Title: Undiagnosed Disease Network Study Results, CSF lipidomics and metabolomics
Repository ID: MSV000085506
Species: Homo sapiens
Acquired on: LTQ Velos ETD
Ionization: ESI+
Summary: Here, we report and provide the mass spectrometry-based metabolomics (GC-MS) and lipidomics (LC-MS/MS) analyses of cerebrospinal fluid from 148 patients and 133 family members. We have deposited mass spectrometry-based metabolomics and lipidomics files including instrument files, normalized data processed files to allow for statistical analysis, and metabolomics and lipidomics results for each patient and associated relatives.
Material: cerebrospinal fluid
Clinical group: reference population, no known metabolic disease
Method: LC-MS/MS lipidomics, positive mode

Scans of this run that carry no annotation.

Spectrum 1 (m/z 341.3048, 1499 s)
81.096[296] 83.086[189] 95.118[378] 97.085[393] 99.130[28] 109.104[314] 111.114[201] 123.097[269] 137.136[154] 151.183[83] 179.185[30] 193.238[42] 249.305[166] 265.286[60] 267.233[568] 285.251[999] 323.289[26] 325.066[38]

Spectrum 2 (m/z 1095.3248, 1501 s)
1037.011[446] 1075.893[256] 1076.804[999] 1078.891[517] 1079.774[582]

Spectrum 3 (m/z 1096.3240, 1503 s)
430.332[110] 532.543[81] 861.390[82] 915.821[322] 965.770[40] 988.962[233] 1020.846[79] 1039.765[999] 1040.907[144] 1063.782[97] 1075.122[220] 1076.055[468] 1080.314[97]

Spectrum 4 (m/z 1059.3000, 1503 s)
251.017[62] 267.041[109] 268.091[77] 268.964[121] 281.045[367] 282.054[292] 283.091[293] 284.036[127] 285.075[81] 341.044[102] 342.069[104] 343.060[117] 343.975[90] 355.066[647] 356.076[701] 357.037[999] 358.092[506] 359.129[243] 360.054[87] 416.869[83] 429.091[210] 430.071[288] 431.088[426] 432.107[314] 433.117[192] 434.139[59] 503.112[144] 504.128[216] 505.127[341] 506.115[356] 507.121[220] 508.178[103] 578.989[111] 580.112[91] 1040.896[71] 1042.182[466]

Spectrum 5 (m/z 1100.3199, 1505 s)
295.242[40] 326.193[63] 664.819[142] 722.710[76] 732.412[98] 766.584[96] 862.343[54] 878.200[106] 916.860[260] 917.596[195] 937.346[193] 1040.699[800] 1041.676[999] 1056.363[52] 1060.869[34] 1063.444[97] 1074.748[993] 1081.709[75] 1082.834[455]

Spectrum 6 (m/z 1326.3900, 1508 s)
163.062[51] 207.069[88] 221.083[39] 223.064[77] 236.816[46] 237.080[999] 238.080[321] 239.077[192] 281.052[62] 359.951[37] 441.348[37] 587.884[39] 648.615[42] 879.453[40] 1128.356[43] 1261.110[46]

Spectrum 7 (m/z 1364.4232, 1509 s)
1068.291[153] 1092.944[586] 1197.752[771] 1298.303[285] 1301.216[886] 1305.060[855] 1305.917[999] 1313.979[818] 1315.553[635] 1347.303[200]

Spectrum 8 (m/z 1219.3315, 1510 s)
267.107[199] 281.098[499] 282.179[264] 311.164[850] 313.160[220] 341.078[475] 355.173[960] 356.408[618] 357.130[337] 371.033[446] 385.043[236] 386.226[191] 429.150[469] 430.182[415] 431.132[663] 445.094[506] 459.108[263] 503.207[624] 504.231[414] 505.308[532] 520.182[160] 534.275[163] 535.156[202] 607.402[468] 608.276[244] 609.226[329] 682.322[255] 683.268[311] 755.269[175] 757.374[253] 829.235[219] 830.757[186] 831.413[335] 905.309[391] 1135.278[207] 1187.257[999]

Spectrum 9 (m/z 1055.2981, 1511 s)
221.210[52] 264.909[104] 266.954[158] 268.019[40] 268.990[55] 281.090[480] 282.100[72] 283.109[124] 285.185[82] 298.966[83] 300.032[53] 324.934[49] 341.033[309] 342.132[95] 342.944[101] 355.018[999] 356.073[620] 357.064[523] 359.106[52] 360.095[51] 360.941[60] 369.153[80] 417.046[103] 429.089[512] 430.117[563] 431.189[348] 433.058[49] 503.195[405] 504.090[293] 505.074[390] 577.176[140] 579.136[91] 799.179[56] 816.580[47] 1038.206[140] 1039.239[469]

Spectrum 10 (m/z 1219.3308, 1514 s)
267.222[166] 281.132[250] 281.972[173] 311.087[945] 312.181[383] 324.990[127] 341.019[426] 355.097[792] 356.126[375] 359.296[111] 371.047[336] 372.180[213] 385.099[326] 386.007[196] 429.057[999] 429.997[523] 445.189[228] 446.151[104] 459.179[293] 460.163[327] 503.175[487] 504.147[314] 533.329[224] 534.163[215] 607.252[162] 608.152[153] 681.206[165] 682.153[189] 755.463[120] 756.190[197] 829.607[117] 1128.297[354] 1169.445[110] 1170.352[112] 1186.277[926] 1187.337[179]

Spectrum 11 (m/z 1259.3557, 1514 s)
397.688[250] 463.409[75] 680.721[191] 928.464[168] 932.496[289] 973.809[124] 1052.982[172] 1100.765[416] 1101.900[126] 1124.799[131] 1128.680[40] 1136.034[496] 1142.281[69] 1144.683[274] 1157.572[49] 1174.852[268] 1199.949[142] 1200.774[287] 1204.639[238] 1208.182[288] 1209.156[322] 1210.939[256] 1212.114[622] 1212.747[464] 1214.158[100] 1214.833[117] 1217.202[260] 1225.778[55] 1228.144[102] 1230.741[443] 1242.085[382] 1243.006[999]

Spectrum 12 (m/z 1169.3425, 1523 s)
519.488[470] 619.898[150] 673.559[157] 706.451[91] 785.538[122] 811.709[64] 843.810[109] 857.420[34] 869.841[160] 885.895[351] 1038.314[61] 1051.313[111] 1052.800[63] 1054.376[168] 1058.130[170] 1078.335[148] 1081.818[68] 1085.643[30] 1087.130[87] 1096.183[157] 1098.569[28] 1111.146[171] 1111.869[39] 1113.865[437] 1122.918[186] 1123.802[110] 1125.303[161] 1135.020[29] 1135.957[197] 1136.908[125] 1138.874[58] 1146.969[141] 1150.052[158] 1152.080[999] 1152.925[430] 1153.868[152]

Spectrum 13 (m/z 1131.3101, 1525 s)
248.975[44] 251.011[50] 265.074[44] 267.059[144] 268.089[77] 269.102[101] 281.040[310] 281.996[201] 283.008[128] 295.108[66] 298.944[51] 300.055[57] 324.942[100] 325.986[55] 326.897[72] 340.980[354] 341.991[249] 343.031[193] 344.089[68] 355.058[971] 356.024[712] 357.052[552] 358.033[183] 359.032[44] 429.083[999] 430.089[966] 431.055[969] 432.051[332] 503.153[238] 504.116[191] 505.130[231] 506.099[146] 578.051[54] 579.039[60] 580.061[43] 1114.080[516]

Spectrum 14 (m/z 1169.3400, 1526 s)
519.185[120] 616.536[501] 854.039[288] 995.795[670] 1052.706[999] 1113.661[600] 1135.066[271] 1151.375[555] 1154.057[407]

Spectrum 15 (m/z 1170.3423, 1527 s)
921.049[163] 1153.860[875] 1154.851[999]

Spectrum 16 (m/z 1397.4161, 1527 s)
163.061[60] 182.162[20] 207.034[30] 207.070[89] 223.064[118] 225.042[41] 237.080[999] 238.080[180] 276.853[21] 281.052[59] 299.061[31] 311.101[72] 312.095[34] 341.010[23] 501.522[23] 667.863[21] 959.078[21] 1200.623[20] 1248.843[20] 1362.883[20]

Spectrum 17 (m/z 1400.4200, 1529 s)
93.950[36] 111.088[31] 118.887[35] 207.069[96] 221.084[52] 223.064[76] 237.080[999] 238.081[281] 239.076[255] 240.083[40] 288.687[36] 317.792[33] 333.811[35] 342.177[40] 378.089[34] 453.465[39] 455.822[34] 496.409[35] 603.976[36] 666.555[44] 718.227[36] 740.066[32] 815.077[33] 842.843[49] 861.274[35] 1017.614[38] 1397.846[40]

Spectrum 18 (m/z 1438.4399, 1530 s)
1065.788[999] 1179.657[189] 1275.961[88] 1298.444[76] 1310.865[211] 1320.037[103] 1345.211[92] 1353.584[255] 1372.209[115] 1372.862[484] 1375.042[113] 1375.858[119] 1378.036[74] 1384.217[172] 1394.361[55] 1403.634[168] 1407.242[163] 1419.792[68] 1420.802[113]

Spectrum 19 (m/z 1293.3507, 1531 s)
96.979[21] 106.068[23] 131.028[24] 161.118[21] 163.059[46] 181.147[22] 207.033[45] 207.070[99] 221.085[38] 223.064[102] 237.080[999] 238.081[164] 239.076[104] 250.189[22] 267.003[21] 281.052[59] 296.732[23] 311.100[55] 312.098[50] 341.017[40] 355.074[38] 393.362[21] 415.335[26] 455.381[25] 512.416[22] 550.874[22] 633.201[21] 637.349[25] 652.053[22] 765.003[28] 1212.507[29] 1280.200[23]

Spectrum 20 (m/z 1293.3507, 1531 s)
281.019[492] 281.952[187] 311.154[569] 313.094[204] 324.965[152] 326.907[150] 341.018[462] 342.256[197] 355.020[999] 355.948[441] 356.863[192] 371.003[249] 429.090[620] 430.119[395] 431.141[349] 445.088[369] 459.174[158] 461.145[287] 503.086[420] 504.115[297] 505.158[232] 533.029[139] 578.259[141] 608.302[202] 609.218[210] 683.205[216] 757.207[136] 831.335[194] 903.534[162] 905.162[181] 979.222[139] 1236.863[133] 1260.745[290] 1261.375[709] 1262.372[142] 1276.827[154]

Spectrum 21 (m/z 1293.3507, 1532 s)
149.046[32] 207.033[35] 207.069[91] 221.086[38] 223.064[105] 225.044[46] 237.080[999] 238.081[149] 266.999[33] 281.051[61] 299.062[27] 311.098[38] 321.376[20] 341.015[51] 355.068[31] 584.136[21] 642.613[21] 662.860[22] 685.685[21] 1003.886[20]

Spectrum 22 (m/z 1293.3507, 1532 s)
281.048[148] 311.190[404] 312.157[326] 325.049[205] 341.138[335] 355.041[943] 356.108[223] 371.117[342] 372.147[93] 385.158[238] 429.099[999] 430.062[429] 444.957[167] 446.206[126] 459.154[136] 503.159[350] 504.185[317] 607.083[124] 608.247[229] 651.134[80] 681.297[202] 682.306[88] 755.220[224] 756.394[88] 829.514[169] 830.289[157] 903.336[158] 904.320[309] 977.109[91] 978.307[165] 1135.231[126] 1202.355[100] 1241.702[83] 1243.740[88] 1260.292[774] 1261.498[158]

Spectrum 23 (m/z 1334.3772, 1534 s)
695.685[335] 748.351[156] 955.882[230] 1012.883[164] 1015.530[341] 1078.738[411] 1126.793[269] 1146.604[302] 1172.812[416] 1202.484[138] 1205.994[172] 1222.552[201] 1234.064[500] 1249.483[712] 1275.040[999] 1282.727[888] 1284.890[228] 1290.400[443] 1291.802[596] 1295.174[366] 1305.706[302] 1308.309[793] 1316.885[717]

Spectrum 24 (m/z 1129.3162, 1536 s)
251.033[71] 267.007[132] 268.115[115] 268.996[131] 281.089[205] 282.091[103] 283.072[80] 295.073[122] 324.851[71] 338.979[47] 341.044[367] 342.191[95] 342.993[164] 355.032[999] 356.086[306] 357.021[316] 359.070[46] 369.171[64] 415.048[107] 428.444[51] 429.088[971] 430.091[585] 431.111[397] 502.988[356] 504.110[139] 505.076[127] 875.079[48] 925.906[85] 964.051[43] 1070.757[92] 1072.794[43] 1076.933[55] 1077.882[54] 1097.043[91] 1112.201[96] 1113.104[277]

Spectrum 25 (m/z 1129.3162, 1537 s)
250.933[46] 267.068[88] 268.261[22] 281.083[308] 282.113[77] 295.065[70] 298.952[33] 325.091[85] 341.032[298] 342.023[129] 355.048[924] 356.107[372] 358.972[32] 369.332[31] 415.117[26] 429.075[999] 430.168[515] 444.113[21] 503.079[258] 504.060[191] 577.146[49] 578.309[45] 652.075[21] 945.953[25] 1011.123[21] 1069.806[36] 1071.587[36] 1073.822[21] 1076.003[21] 1089.777[20] 1092.855[21] 1095.055[25] 1096.063[49] 1110.837[66] 1111.976[221] 1112.646[45]

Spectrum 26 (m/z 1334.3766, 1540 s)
360.103[234] 812.616[239] 905.698[186] 916.620[338] 989.632[258] 997.770[232] 1000.142[153] 1031.608[193] 1047.630[322] 1049.675[239] 1093.796[395] 1131.920[187] 1133.803[330] 1174.130[221] 1178.669[154] 1216.017[173] 1218.840[270] 1248.853[568] 1249.629[270] 1254.954[146] 1267.230[143] 1272.149[509] 1274.119[207] 1274.836[427] 1276.661[149] 1279.123[239] 1283.564[383] 1285.805[180] 1292.287[437] 1296.882[360] 1297.981[242] 1298.885[163] 1304.145[365] 1305.210[264] 1316.141[999] 1317.032[724]

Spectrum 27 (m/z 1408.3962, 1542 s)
312.292[153] 424.471[161] 429.217[189] 782.439[275] 811.969[228] 839.120[144] 849.485[276] 920.377[273] 937.610[146] 1078.823[336] 1107.777[321] 1125.677[146] 1133.478[424] 1243.704[185] 1267.129[186] 1291.450[168] 1293.945[301] 1304.736[208] 1307.071[227] 1323.931[473] 1324.641[699] 1349.915[706] 1350.815[406] 1356.032[200] 1357.289[170] 1360.350[305] 1366.709[234] 1372.283[214] 1374.042[279] 1378.211[570] 1379.862[332] 1390.004[999] 1391.197[389] 1392.180[303] 1392.978[481] 1394.780[158]

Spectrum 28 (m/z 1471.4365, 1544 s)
163.060[38] 207.033[47] 207.069[93] 223.064[102] 225.044[36] 237.080[999] 238.080[175] 239.077[49] 281.051[46] 311.099[47] 608.099[21] 778.800[26] 828.408[24] 1189.284[21]

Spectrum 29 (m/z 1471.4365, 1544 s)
1126.601[35] 1127.383[28] 1200.505[50] 1201.254[103] 1421.636[155] 1422.730[771] 1423.345[999]

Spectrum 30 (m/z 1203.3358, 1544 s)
147.066[299] 149.045[648] 207.032[300] 221.085[868] 222.085[167] 223.081[148] 225.043[510] 226.043[111] 239.095[173] 266.999[148] 281.052[999] 282.053[217] 283.051[147] 285.010[311] 299.062[342] 300.063[118] 301.062[54] 326.966[119] 341.018[614] 342.019[203] 343.015[170] 344.977[83] 355.070[514] 356.072[166] 357.068[188] 359.029[386] 360.032[91] 361.027[68] 400.988[124] 401.982[67] 402.983[70] 415.038[166] 416.039[106] 417.035[81] 429.088[118] 430.091[51]

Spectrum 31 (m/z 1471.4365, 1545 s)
163.061[30] 207.031[34] 207.070[99] 221.086[28] 223.064[111] 225.046[29] 237.080[999] 238.080[147] 281.051[33] 311.098[47] 338.129[21] 1251.123[21]

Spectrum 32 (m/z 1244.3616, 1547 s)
728.478[999] 1013.713[292] 1113.066[113] 1138.449[184] 1191.725[413] 1226.448[137] 1227.418[102]

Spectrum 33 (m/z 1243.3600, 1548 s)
1125.564[225] 1140.686[199] 1189.829[90] 1193.463[119] 1196.230[361] 1197.419[68] 1207.659[245] 1210.875[51] 1225.050[999] 1226.010[427]

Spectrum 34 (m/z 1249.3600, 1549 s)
268.089[110] 283.129[123] 412.988[520] 521.311[220] 563.257[251] 575.404[206] 608.715[156] 750.410[425] 796.864[221] 841.763[995] 929.754[138] 1028.261[148] 1054.215[522] 1161.910[439] 1187.727[106] 1189.733[121] 1191.475[601] 1196.036[202] 1202.755[109] 1206.934[288] 1207.620[82] 1208.846[135] 1209.938[253] 1211.522[178] 1212.444[167] 1213.473[282] 1215.016[714] 1231.023[999] 1232.259[209]

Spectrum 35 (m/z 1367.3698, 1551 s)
280.979[96] 311.092[323] 312.125[97] 325.136[102] 341.066[120] 342.060[101] 355.073[448] 356.034[220] 357.019[246] 371.113[77] 386.283[101] 387.316[98] 415.040[84] 429.130[338] 430.128[413] 431.072[211] 445.129[103] 459.165[102] 461.176[107] 503.198[101] 504.226[129] 505.128[110] 520.992[85] 607.308[146] 609.198[94] 681.245[90] 829.430[127] 831.369[132] 905.481[100] 978.425[204] 979.316[129] 1097.056[110] 1113.293[119] 1319.240[79] 1335.344[999] 1336.387[118]

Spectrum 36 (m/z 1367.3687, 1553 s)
281.120[158] 311.093[285] 312.175[111] 325.147[196] 341.034[346] 355.041[999] 356.107[284] 371.053[112] 372.073[90] 385.198[200] 429.138[792] 430.133[477] 445.105[261] 459.050[182] 503.150[315] 503.995[227] 519.188[161] 534.226[169] 576.922[130] 607.241[144] 608.089[237] 682.160[98] 755.268[119] 756.214[105] 829.432[124] 830.270[104] 904.256[123] 977.148[178] 978.144[95] 1052.210[124] 1260.253[168] 1276.130[250] 1310.911[99] 1333.720[427] 1334.377[647] 1335.370[125]

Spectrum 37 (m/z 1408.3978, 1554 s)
475.147[245] 557.530[317] 624.716[88] 647.542[221] 693.249[125] 783.672[607] 793.829[220] 808.239[127] 811.481[140] 887.840[97] 906.838[531] 992.520[60] 1074.670[137] 1087.600[372] 1088.793[174] 1093.724[72] 1102.991[95] 1107.678[119] 1175.291[415] 1226.686[441] 1277.784[303] 1293.000[919] 1324.013[393] 1340.622[279] 1346.612[140] 1348.678[99] 1349.292[214] 1351.861[666] 1355.540[353] 1358.899[319] 1371.969[130] 1377.864[206] 1380.368[666] 1385.686[127] 1390.320[999] 1391.116[247]

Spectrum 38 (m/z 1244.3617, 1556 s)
429.003[510] 838.825[838] 1016.925[208] 1127.721[223] 1184.968[958] 1196.050[339] 1208.179[937] 1211.851[472] 1226.977[999] 1227.921[283]

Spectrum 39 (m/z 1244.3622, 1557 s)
354.025[30] 718.449[48] 840.490[24] 855.945[74] 875.884[34] 897.396[37] 911.809[37] 933.085[77] 981.800[37] 1082.108[52] 1103.832[108] 1111.982[67] 1124.224[72] 1128.863[37] 1143.914[27] 1159.789[118] 1160.884[57] 1182.046[73] 1185.937[181] 1186.591[138] 1187.202[24] 1191.038[44] 1207.857[250] 1208.706[126] 1213.673[199] 1215.114[84] 1222.290[133] 1223.896[122] 1226.173[999] 1227.113[449]

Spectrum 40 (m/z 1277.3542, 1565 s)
147.066[294] 149.045[604] 167.054[78] 174.029[73] 207.033[295] 221.085[789] 222.085[180] 225.044[588] 239.095[259] 265.017[75] 267.000[354] 268.000[86] 281.052[999] 282.053[273] 285.010[396] 299.061[458] 300.062[88] 326.969[136] 341.018[660] 342.018[236] 355.070[685] 356.071[280] 359.029[389] 360.032[112] 400.985[138] 401.983[118] 404.936[70] 415.038[188] 416.035[94] 429.092[86] 437.968[66] 880.649[76] 983.706[68] 1007.846[64] 1136.989[80] 1180.500[84]
